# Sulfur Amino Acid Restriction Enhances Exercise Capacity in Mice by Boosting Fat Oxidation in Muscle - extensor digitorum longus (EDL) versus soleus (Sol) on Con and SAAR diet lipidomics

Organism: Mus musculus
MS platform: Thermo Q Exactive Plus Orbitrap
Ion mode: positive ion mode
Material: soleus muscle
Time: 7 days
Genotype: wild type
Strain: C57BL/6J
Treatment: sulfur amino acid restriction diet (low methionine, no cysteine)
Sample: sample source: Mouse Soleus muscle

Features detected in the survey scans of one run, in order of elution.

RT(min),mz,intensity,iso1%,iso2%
20.13,922.617,3.4e5,-,-
20.13,762.558,2.3e5,-,-
20.13,773.847,2.1e5,-,-
20.13,566.623,2.1e5,-,-
20.13,339.288,2.0e5,-,-
20.13,943.831,1.5e5,-,-
20.13,490.300,1.4e5,-,-
20.13,625.575,1.4e5,-,-
20.13,792.738,1.2e5,-,-
20.15,429.320,2.0e5,-,-
20.15,739.703,1.2e5,-,-
20.15,762.699,8.5e4,-,-
20.18,996.896,3.8e5,67,-
20.18,340.348,2.0e5,-,-
20.18,719.647,1.6e5,-,-
20.18,866.800,1.4e5,-,-
20.18,446.347,1.2e5,-,-
20.18,406.279,1.1e5,-,-
20.20,829.725,6.7e5,56,-
20.20,931.770,3.4e5,-,-
20.20,866.816,3.1e5,86,-
20.20,896.828,2.4e5,-,-
20.20,580.638,1.9e5,-,-
20.20,524.342,1.6e5,-,-
20.20,766.691,1.1e5,-,-
20.22,976.830,4.3e5,68,-
20.22,892.814,3.5e5,-,-
20.22,441.224,2.3e5,-,-
20.22,771.751,1.6e5,-,-
20.22,446.310,1.5e5,-,-
20.22,546.363,1.4e5,-,-
20.25,851.580,5.5e5,61,-
20.25,964.851,4.4e5,78,-
20.25,833.758,3.3e5,-,-
20.25,871.714,1.9e5,-,-
20.27,549.487,1.7e5,-,-
20.27,518.368,1.4e5,-,-
20.27,522.363,1.4e5,-,-
20.27,939.845,1.4e5,-,-
20.29,850.001,4.5e5,58,-
20.29,371.326,2.4e5,-,-
20.29,792.552,2.0e5,-,-
20.29,502.337,1.9e5,-,-
20.29,832.774,1.6e5,-,-
20.31,877.636,6.4e5,65,-
20.31,897.730,3.3e5,58,-
20.31,918.829,3.0e5,-,-
20.31,812.706,1.9e5,-,-
20.34,859.776,4.2e5,-,-
20.34,806.567,4.1e5,-,-
20.34,991.871,3.4e5,-,-
20.34,990.867,3.2e5,-,-
20.34,576.374,1.5e5,-,-
20.34,504.316,1.5e5,-,-
20.34,536.342,1.3e5,-,-
20.34,578.389,1.3e5,-,-
20.36,932.825,4.4e5,91,-
20.38,974.873,6.9e5,64,-
20.38,742.669,3.2e5,-,-
20.38,904.691,2.8e5,-,-
20.38,885.790,2.6e5,-,-
20.38,536.165,1.7e5,-,-
20.38,688.983,1.7e5,-,-
20.38,965.911,1.5e5,-,-
20.38,583.434,1.4e5,-,-
20.38,719.620,1.4e5,-,-
20.38,564.374,1.3e5,-,-
20.41,690.617,4.1e5,51,-
20.41,923.745,2.5e5,72,-
20.41,940.831,2.4e5,-,-
20.41,981.858,1.5e5,-,-
20.41,579.534,1.3e5,-,-
20.41,452.394,1.3e5,-,-
20.41,806.723,1.3e5,-,-
20.41,316.320,1.2e5,-,-
20.43,943.842,5.3e5,41,-
20.43,901.954,4.6e5,-,-
20.43,556.441,1.2e5,-,-
20.43,658.509,1.1e5,-,-
20.45,967.842,5.8e5,61,24
20.45,958.843,4.4e5,73,-
20.45,488.321,1.3e5,-,-
20.45,538.358,1.2e5,-,-
20.48,666.600,3.4e5,-,-
20.48,601.519,2.5e5,-,-
20.48,608.633,1.3e5,-,-
20.48,811.757,1.1e5,-,-
20.48,508.348,1.1e5,-,-
20.50,634.649,1.6e5,-,-
20.50,419.315,1.3e5,-,-
20.50,450.269,8.9e4,-,-
20.52,998.911,3.8e5,41,-
20.52,949.646,2.9e5,63,-
20.52,978.847,2.8e5,63,-
20.52,882.790,2.6e5,67,-
20.52,910.780,1.4e5,-,-
20.52,480.395,1.3e5,-,-
20.52,625.643,1.2e5,-,-
20.52,476.285,1.1e5,-,-
20.52,460.326,1.1e5,-,-
20.52,796.130,8.6e4,-,-
20.55,832.775,2.2e5,-,-
20.55,791.706,2.0e5,-,-
20.55,808.773,1.5e5,-,-
20.55,488.395,8.7e4,-,-
20.57,895.773,2.2e5,-,-
20.57,812.706,1.1e5,-,-
20.57,797.741,1.0e5,-,-
20.57,413.265,9.2e4,-,-
20.59,908.805,4.0e5,53,-
20.59,699.374,9.2e4,-,-
20.62,834.791,3.3e5,57,-
20.62,858.790,2.1e5,68,-
20.62,777.861,1.1e5,-,-
20.64,594.654,1.8e5,-,-
20.64,921.788,1.7e5,-,-
20.64,256.263,8.4e4,-,-
20.66,857.756,4.6e5,60,24
20.66,909.867,1.8e5,-,-
20.66,401.211,1.1e5,-,-
20.69,577.628,1.6e5,-,-
20.69,894.849,1.5e5,-,-
20.69,702.212,9.5e4,-,-
20.69,334.185,9.5e4,-,-
20.69,939.848,8.6e4,-,-
20.71,860.807,4.3e5,45,-
20.71,579.535,4.2e5,38,-
20.71,834.600,1.5e5,-,-
20.71,312.362,1.3e5,-,-
20.71,846.729,8.8e4,-,-
20.73,942.848,4.1e5,-,-
20.73,934.843,2.5e5,61,-
20.73,950.874,1.6e5,-,-
20.73,899.746,1.5e5,-,-
20.76,577.519,3.7e5,42,-
20.76,974.982,1.1e5,-,-
20.78,605.550,5.0e5,44,-
20.78,886.821,1.3e5,-,-
20.78,480.185,8.7e4,-,-
20.83,960.860,2.3e5,63,-
20.83,631.565,1.1e5,-,-
20.85,976.889,1.6e5,-,-
20.85,969.860,1.3e5,-,-
20.85,925.762,1.1e5,-,-
20.92,450.306,9.1e4,-,-
